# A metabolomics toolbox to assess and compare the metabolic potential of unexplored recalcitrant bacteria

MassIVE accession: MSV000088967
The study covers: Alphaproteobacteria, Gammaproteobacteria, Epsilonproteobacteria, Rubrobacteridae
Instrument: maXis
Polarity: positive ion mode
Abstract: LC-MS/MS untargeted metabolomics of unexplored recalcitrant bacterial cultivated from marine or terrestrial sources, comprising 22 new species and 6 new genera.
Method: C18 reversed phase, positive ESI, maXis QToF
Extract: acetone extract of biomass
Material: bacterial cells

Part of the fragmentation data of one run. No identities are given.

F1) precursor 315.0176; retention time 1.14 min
Intense, >30% at m/z 315.018.

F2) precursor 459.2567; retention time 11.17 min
Intense, >30% at m/z 459.258.
Faint, <10% at m/z 266.175,89.059.

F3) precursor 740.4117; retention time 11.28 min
Intense, >30% at m/z 740.411,739.408.

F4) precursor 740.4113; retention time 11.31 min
Intense, >30% at m/z 740.411,739.408.

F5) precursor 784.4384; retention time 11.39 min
Intense, >30% at m/z 784.438,783.434.

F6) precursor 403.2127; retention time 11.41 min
Intense, >30% at m/z 403.212.
Faint, <10% at m/z 383.718,383.217,216.132,215.128,125.096,89.059.

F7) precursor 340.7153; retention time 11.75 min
Intense, >30% at m/z 266.175,239.166,198.149,156.106,133.087,89.060.

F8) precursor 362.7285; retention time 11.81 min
Intense, >30% at m/z 310.202,266.176,239.165,199.132,198.149,156.106,133.086,89.060.

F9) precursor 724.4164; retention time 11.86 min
Intense, >30% at m/z 724.417.
Faint, <10% at m/z 310.201,199.133.

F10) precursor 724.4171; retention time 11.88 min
Intense, >30% at m/z 724.416.
Moderate, 10-30% at m/z 199.133.

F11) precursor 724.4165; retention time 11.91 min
Intense, >30% at m/z 724.416,199.133.
Faint, <10% at m/z 109.101.

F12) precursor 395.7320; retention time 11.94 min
Intense, >30% at m/z 395.731.
Moderate, 10-30% at m/z 199.132,156.106,89.060.
Faint, <10% at m/z 200.135,133.086,109.102,70.065,67.054.

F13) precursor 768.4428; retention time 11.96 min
Intense, >30% at m/z 768.442.
Moderate, 10-30% at m/z 199.133.

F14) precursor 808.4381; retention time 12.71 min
Intense, >30% at m/z 808.435.
Moderate, 10-30% at m/z 199.132.

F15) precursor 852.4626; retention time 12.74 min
Intense, >30% at m/z 852.462,851.460.

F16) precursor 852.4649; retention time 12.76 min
Intense, >30% at m/z 852.464,851.460.

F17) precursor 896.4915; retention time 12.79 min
Intense, >30% at m/z 896.490,895.487.

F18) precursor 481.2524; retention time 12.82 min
Intense, >30% at m/z 481.252.
Moderate, 10-30% at m/z 215.128.
Faint, <10% at m/z 227.165,201.113,199.133,133.086.

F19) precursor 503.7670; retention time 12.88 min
Intense, >30% at m/z 503.767.
Moderate, 10-30% at m/z 215.128,201.112,199.132.
Faint, <10% at m/z 216.131,83.085.

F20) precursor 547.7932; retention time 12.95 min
Intense, >30% at m/z 547.792.
Moderate, 10-30% at m/z 215.128,201.112,199.134.
Faint, <10% at m/z 216.132.

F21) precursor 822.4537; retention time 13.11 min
Intense, >30% at m/z 822.453,821.450.

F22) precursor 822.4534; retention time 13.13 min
Intense, >30% at m/z 822.453,821.450.

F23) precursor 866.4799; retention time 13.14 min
Intense, >30% at m/z 866.479,865.475.

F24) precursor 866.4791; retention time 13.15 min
Intense, >30% at m/z 866.480,865.476.

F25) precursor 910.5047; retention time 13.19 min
Intense, >30% at m/z 910.505,909.502.

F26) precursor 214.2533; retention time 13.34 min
Intense, >30% at m/z 214.253.
Faint, <10% at m/z 125.097.

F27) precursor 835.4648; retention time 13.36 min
Intense, >30% at m/z 835.464.
Moderate, 10-30% at m/z 227.164.

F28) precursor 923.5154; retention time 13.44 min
Intense, >30% at m/z 923.517.
Faint, <10% at m/z 227.164.

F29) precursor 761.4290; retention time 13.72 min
Intense, >30% at m/z 761.428.
Faint, <10% at m/z 199.133.

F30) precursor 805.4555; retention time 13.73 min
Intense, >30% at m/z 805.455.
Faint, <10% at m/z 215.126,199.133.

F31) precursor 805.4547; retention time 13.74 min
Intense, >30% at m/z 805.455.
Faint, <10% at m/z 215.128,200.137,199.133.

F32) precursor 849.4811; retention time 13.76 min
Intense, >30% at m/z 849.481.
Faint, <10% at m/z 199.133.

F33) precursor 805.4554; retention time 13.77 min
Intense, >30% at m/z 805.454.
Faint, <10% at m/z 200.136,199.133.

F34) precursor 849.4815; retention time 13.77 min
Intense, >30% at m/z 849.481.
Faint, <10% at m/z 215.128,199.134.

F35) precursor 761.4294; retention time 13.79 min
Intense, >30% at m/z 761.429.
Faint, <10% at m/z 199.132.

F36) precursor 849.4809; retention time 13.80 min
Intense, >30% at m/z 849.482.
Faint, <10% at m/z 216.132,215.129,200.137,199.132.

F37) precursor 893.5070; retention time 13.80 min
Intense, >30% at m/z 893.507.
Faint, <10% at m/z 215.128,200.137,199.133.

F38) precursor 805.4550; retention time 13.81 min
Intense, >30% at m/z 805.455.
Faint, <10% at m/z 215.129,199.132.

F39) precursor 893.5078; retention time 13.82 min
Intense, >30% at m/z 893.507.
Faint, <10% at m/z 215.128,200.137,199.133.

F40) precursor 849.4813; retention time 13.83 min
Intense, >30% at m/z 849.481.
Faint, <10% at m/z 215.129,200.137,199.133.

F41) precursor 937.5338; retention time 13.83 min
Intense, >30% at m/z 937.532.
Faint, <10% at m/z 216.130,215.127,200.136,199.132.

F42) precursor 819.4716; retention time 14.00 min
Intense, >30% at m/z 819.472.
Faint, <10% at m/z 199.134.

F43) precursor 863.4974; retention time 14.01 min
Intense, >30% at m/z 863.497.
Faint, <10% at m/z 171.139.

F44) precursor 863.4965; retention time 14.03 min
Intense, >30% at m/z 863.497.
Faint, <10% at m/z 199.133.

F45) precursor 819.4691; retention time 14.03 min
Intense, >30% at m/z 819.472.

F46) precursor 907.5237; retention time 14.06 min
Intense, >30% at m/z 907.522.
Faint, <10% at m/z 185.117.

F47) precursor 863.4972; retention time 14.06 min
Intense, >30% at m/z 863.496.
Faint, <10% at m/z 199.133.

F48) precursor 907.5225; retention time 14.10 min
Intense, >30% at m/z 907.523.
Faint, <10% at m/z 215.128.

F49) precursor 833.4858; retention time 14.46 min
Intense, >30% at m/z 833.486.
Faint, <10% at m/z 831.473,200.137,199.133,67.054.

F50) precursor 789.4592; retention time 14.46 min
Intense, >30% at m/z 789.460.
Faint, <10% at m/z 787.445,199.134.

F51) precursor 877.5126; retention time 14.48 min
Intense, >30% at m/z 877.511.
Faint, <10% at m/z 875.496,199.132.

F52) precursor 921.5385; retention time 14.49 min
Intense, >30% at m/z 921.537.
Faint, <10% at m/z 919.537,200.136,199.133.

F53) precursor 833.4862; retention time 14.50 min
Intense, >30% at m/z 833.486.
Faint, <10% at m/z 831.473,200.137,199.133.

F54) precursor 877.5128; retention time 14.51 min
Intense, >30% at m/z 877.512.
Faint, <10% at m/z 875.509,200.136,199.133.

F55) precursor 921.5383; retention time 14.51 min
Intense, >30% at m/z 921.538.
Faint, <10% at m/z 919.522,200.135,199.132.

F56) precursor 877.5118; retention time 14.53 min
Intense, >30% at m/z 877.513.
Faint, <10% at m/z 875.495,215.128,201.139,200.137,199.133.

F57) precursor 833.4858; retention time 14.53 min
Intense, >30% at m/z 833.486.
Faint, <10% at m/z 200.137,199.133.

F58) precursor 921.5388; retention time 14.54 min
Intense, >30% at m/z 921.539.
Faint, <10% at m/z 230.138,200.136,199.133.

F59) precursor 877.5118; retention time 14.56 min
Intense, >30% at m/z 877.511.
Faint, <10% at m/z 215.127,200.136,199.133.

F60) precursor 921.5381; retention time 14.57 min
Intense, >30% at m/z 921.538.
Faint, <10% at m/z 919.524,749.426,230.139,215.127,200.137,199.133.
